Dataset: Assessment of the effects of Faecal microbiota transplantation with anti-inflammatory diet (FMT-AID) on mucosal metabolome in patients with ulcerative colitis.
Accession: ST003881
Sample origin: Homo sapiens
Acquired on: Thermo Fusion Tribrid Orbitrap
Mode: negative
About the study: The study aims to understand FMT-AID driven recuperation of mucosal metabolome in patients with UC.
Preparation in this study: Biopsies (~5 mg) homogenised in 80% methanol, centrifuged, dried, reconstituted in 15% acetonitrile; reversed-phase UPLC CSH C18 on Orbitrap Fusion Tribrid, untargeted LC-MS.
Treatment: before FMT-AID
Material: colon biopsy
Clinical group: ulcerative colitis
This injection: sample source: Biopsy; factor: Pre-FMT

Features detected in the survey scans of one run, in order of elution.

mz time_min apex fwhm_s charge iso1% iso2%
192.9935 7.95 1.1e4 85 - - -
139.0400 7.95 6.8e3 12 - - -
196.9219 7.95 6.2e3 16 - - -
328.9039 7.98 2.5e4 156 - - -
229.1082 7.98 1.4e4 30 - - -
311.9346 7.98 9.4e3 201 - - -
270.9710 7.98 9.4e3 91 - - -
224.0024 7.98 8.4e3 34 - - -
154.9961 7.98 6.9e3 14 - - -
257.0069 7.98 6.3e3 37 - - -
378.9186 8.01 8.1e4 170 - - -
446.9061 8.01 4.0e4 169 - - -
304.0804 8.01 3.1e4 9 - - -
815.9223 8.01 2.2e4 7 - - -
239.0537 8.01 1.9e4 20 - - -
175.0975 8.01 1.6e4 14 - - -
390.8745 8.01 1.1e4 149 - - -
292.4625 8.01 8.9e3 41 - - -
288.9367 8.01 6.9e3 48 - - -
330.9209 8.01 6.5e3 57 - - -
210.0772 8.04 3.5e4 9 - - -
243.0334 8.04 2.9e4 103 - - -
127.0763 8.04 2.8e4 25 - - -
197.0432 8.04 2.5e4 57 - - -
204.9566 8.04 1.8e4 89 - - -
174.0560 8.04 1.0e4 11 - - -
200.9863 8.04 7.8e3 103 - - -
180.0158 8.04 6.1e3 20 - - -
280.1040 8.04 5.7e3 18 - - -
91.0129 8.07 5.4e4 23 - - -
227.0926 8.07 5.4e4 12 - - -
168.0302 8.07 3.1e4 20 - - -
197.0819 8.07 2.3e4 12 - - -
269.1032 8.07 2.3e4 12 - - -
332.2809 8.07 1.7e4 7 - - -
280.9384 8.07 1.7e4 87 - - -
330.8993 8.07 9.7e3 165 - - -
374.9066 8.07 8.1e3 48 - - -
100.0038 8.07 6.6e3 21 - - -
174.9304 8.07 6.2e3 14 - - -
